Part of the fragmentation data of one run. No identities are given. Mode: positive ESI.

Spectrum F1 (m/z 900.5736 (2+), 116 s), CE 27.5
productMz = { 1522.464, 1370.938, 881.514, 746.051, 602.224, 533.330, 530.364, 454.132, 407.280, 395.697, 323.258, 307.264, 162.354, 133.303, 133.094, 133.087, 132.314, 130.278, 125.841, 124.289 };
I = { 25, 25, 24, 23, 22, 25, 23, 22, 19, 22, 25, 50, 15, 11, 13, 100, 12, 11, 12, 14 };

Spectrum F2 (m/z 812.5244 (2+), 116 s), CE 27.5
productMz = { 1146.646, 1054.443, 859.941, 779.062, 664.909, 549.971, 494.654, 307.265, 240.016, 228.582, 220.147, 208.912, 177.113, 167.539, 133.086, 120.051 };
I = { 29, 27, 26, 25, 23, 26, 24, 58, 17, 20, 18, 17, 19, 22, 100, 12 };

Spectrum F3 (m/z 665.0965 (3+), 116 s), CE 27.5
productMz = { 989.565, 642.552, 631.045, 624.799, 329.575, 302.505, 244.211, 185.007, 139.248 };
I = { 100, 84, 79, 94, 68, 63, 69, 57, 47 };

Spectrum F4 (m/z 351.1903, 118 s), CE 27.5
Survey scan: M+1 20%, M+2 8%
productMz = { 303.948, 263.036, 235.040, 192.140, 91.951, 86.060, 70.030 };
I = { 57, 69, 60, 64, 100, 45, 46 };

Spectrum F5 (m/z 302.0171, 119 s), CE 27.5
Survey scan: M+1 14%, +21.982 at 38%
productMz = { 217.028, 172.030, 112.100, 91.950, 90.009, 61.031, 57.999 };
I = { 26, 21, 100, 30, 14, 17, 17 };

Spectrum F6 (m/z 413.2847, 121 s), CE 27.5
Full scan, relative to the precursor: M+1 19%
productMz = { 413.289, 353.029, 313.964, 277.088, 237.107, 91.951 };
I = { 100, 4, 3, 3, 5, 10 };

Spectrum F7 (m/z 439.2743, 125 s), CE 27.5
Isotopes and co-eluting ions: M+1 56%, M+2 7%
productMz = { 439.279, 221.111, 219.175 };
I = { 12, 29, 100 };

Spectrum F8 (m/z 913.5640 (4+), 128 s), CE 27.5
productMz = { 890.436, 617.528, 404.002, 329.962, 315.034, 309.283, 302.757 };
I = { 85, 75, 78, 62, 67, 100, 75 };

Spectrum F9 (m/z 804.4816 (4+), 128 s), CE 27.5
productMz = { 1262.202, 745.013, 508.846, 490.294, 413.922, 327.206, 309.278, 282.401, 253.779, 241.166 };
I = { 74, 64, 100, 83, 61, 75, 90, 51, 50, 47 };

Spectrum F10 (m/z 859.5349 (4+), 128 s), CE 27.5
productMz = { 453.149, 309.278, 275.924, 262.005 };
I = { 73, 100, 71, 60 };

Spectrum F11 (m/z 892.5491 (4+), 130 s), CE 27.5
productMz = { 2016.773, 487.051, 417.251, 309.283 };
I = { 51, 39, 38, 100 };

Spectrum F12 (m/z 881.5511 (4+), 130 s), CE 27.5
productMz = { 3440.414, 2342.416, 1807.461, 804.269, 644.402, 309.278, 285.578, 257.587 };
I = { 74, 69, 67, 50, 59, 100, 40, 43 };

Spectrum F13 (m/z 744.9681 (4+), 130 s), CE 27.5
productMz = { 2899.330, 1185.333, 827.560, 715.489 };
I = { 100, 98, 78, 89 };

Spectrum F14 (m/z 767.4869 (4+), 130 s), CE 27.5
productMz = { 2807.207, 2218.469, 1049.040, 1009.128, 850.715, 812.221, 406.796, 394.298, 382.996, 316.670, 309.280, 281.249, 210.912 };
I = { 91, 88, 73, 75, 71, 73, 66, 67, 61, 65, 60, 100, 56 };

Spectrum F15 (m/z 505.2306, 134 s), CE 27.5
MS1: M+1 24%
productMz = { 505.235, 423.118, 380.183, 336.267, 237.294, 222.784, 146.983, 91.953, 76.000 };
I = { 28, 23, 26, 23, 23, 22, 31, 100, 17 };

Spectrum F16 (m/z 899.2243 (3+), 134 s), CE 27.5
productMz = { 2125.479, 1357.216, 1284.104, 1277.533, 1170.998, 932.945, 896.769, 836.718, 599.822, 483.481, 464.476, 451.749, 385.454, 327.204, 309.279, 283.178, 248.483 };
I = { 99, 99, 100, 86, 85, 95, 89, 82, 74, 76, 74, 97, 65, 68, 87, 85, 61 };

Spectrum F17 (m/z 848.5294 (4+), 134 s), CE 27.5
productMz = { 2725.925, 2709.998, 603.343, 520.659, 514.903, 503.710, 309.281, 307.265, 306.441, 283.177, 260.534 };
I = { 87, 92, 76, 66, 68, 62, 100, 74, 56, 69, 61 };

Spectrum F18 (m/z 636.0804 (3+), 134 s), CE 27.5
productMz = { 1445.395, 1017.050, 626.648 };
I = { 99, 100, 94 };

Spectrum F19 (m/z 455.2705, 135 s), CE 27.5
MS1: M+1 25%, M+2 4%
productMz = { 455.274, 237.106, 219.175, 120.081 };
I = { 8, 17, 100, 23 };

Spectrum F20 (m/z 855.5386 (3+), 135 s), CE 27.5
productMz = { 1731.156, 1704.442, 1663.721, 1429.216, 1368.245, 660.446, 429.699, 420.859, 377.660, 310.284, 309.280, 307.264, 283.176, 281.283, 201.430, 177.114 };
I = { 38, 31, 33, 34, 35, 34, 26, 29, 30, 27, 100, 30, 33, 27, 21, 50 };

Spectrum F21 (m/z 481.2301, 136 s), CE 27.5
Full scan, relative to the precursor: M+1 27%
productMz = { 481.233, 382.139, 362.985, 248.983, 184.075, 163.159, 146.982, 104.108, 91.954, 91.949 };
I = { 100, 13, 17, 15, 47, 13, 70, 20, 28, 28 };

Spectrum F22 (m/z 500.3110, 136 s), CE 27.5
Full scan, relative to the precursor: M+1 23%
productMz = { 500.314, 451.428, 376.072, 181.027, 163.016, 147.899, 125.000, 99.968, 91.955, 91.949, 86.097, 66.005 };
I = { 100, 7, 7, 19, 17, 5, 14, 6, 13, 21, 66, 5 };

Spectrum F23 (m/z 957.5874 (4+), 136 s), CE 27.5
productMz = { 1148.109, 490.292, 431.219, 309.278 };
I = { 3, 100, 43, 3 };

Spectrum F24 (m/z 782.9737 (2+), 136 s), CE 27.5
productMz = { 1559.473, 881.354, 622.957, 617.342, 572.689, 470.803, 456.775, 414.178, 309.278, 281.248, 248.239, 237.093, 225.397, 177.112, 133.086, 127.076, 111.494 };
I = { 17, 16, 16, 16, 16, 15, 14, 14, 23, 14, 11, 11, 11, 15, 100, 8, 8 };

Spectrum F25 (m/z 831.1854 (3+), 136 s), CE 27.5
productMz = { 2364.415, 1598.406, 508.736, 380.760, 334.881, 309.281, 281.249, 249.054, 211.607, 177.113 };
I = { 76, 65, 61, 43, 39, 61, 100, 33, 36, 62 };

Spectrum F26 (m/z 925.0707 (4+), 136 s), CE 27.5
productMz = { 2674.450, 2196.968, 1991.694, 945.188, 495.657, 463.581, 361.926, 309.281, 270.581 };
I = { 43, 47, 42, 36, 31, 37, 29, 100, 29 };

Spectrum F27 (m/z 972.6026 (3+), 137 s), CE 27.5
productMz = { 336.699, 309.281, 307.263, 264.951, 227.749, 227.262, 220.581 };
I = { 75, 100, 94, 68, 57, 64, 67 };

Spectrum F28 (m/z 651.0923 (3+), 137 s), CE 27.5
productMz = { 1730.554, 1298.193, 489.341, 466.583, 388.344, 347.873, 260.585, 232.974, 229.939, 188.184, 186.763 };
I = { 100, 88, 65, 64, 69, 67, 60, 58, 51, 53, 58 };

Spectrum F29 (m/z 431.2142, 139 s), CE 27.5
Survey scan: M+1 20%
productMz = { 431.218, 387.192, 356.847, 285.243, 150.874, 146.982, 128.018, 91.951, 71.086, 63.092 };
I = { 100, 4, 3, 41, 2, 50, 3, 7, 3, 2 };

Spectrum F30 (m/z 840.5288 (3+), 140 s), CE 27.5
productMz = { 1515.497, 571.646, 546.001, 327.203, 310.283, 309.279, 307.264, 300.288, 287.150, 281.247, 275.455, 272.699, 247.410, 243.122, 239.149, 233.045, 217.677, 184.074, 177.112 };
I = { 26, 23, 24, 25, 22, 100, 52, 18, 17, 42, 17, 15, 17, 19, 21, 17, 17, 50, 61 };

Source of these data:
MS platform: Thermo Q Exactive Orbitrap
Study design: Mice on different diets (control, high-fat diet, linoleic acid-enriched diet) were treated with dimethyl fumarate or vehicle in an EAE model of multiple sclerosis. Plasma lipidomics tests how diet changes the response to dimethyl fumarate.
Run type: pooled QC
This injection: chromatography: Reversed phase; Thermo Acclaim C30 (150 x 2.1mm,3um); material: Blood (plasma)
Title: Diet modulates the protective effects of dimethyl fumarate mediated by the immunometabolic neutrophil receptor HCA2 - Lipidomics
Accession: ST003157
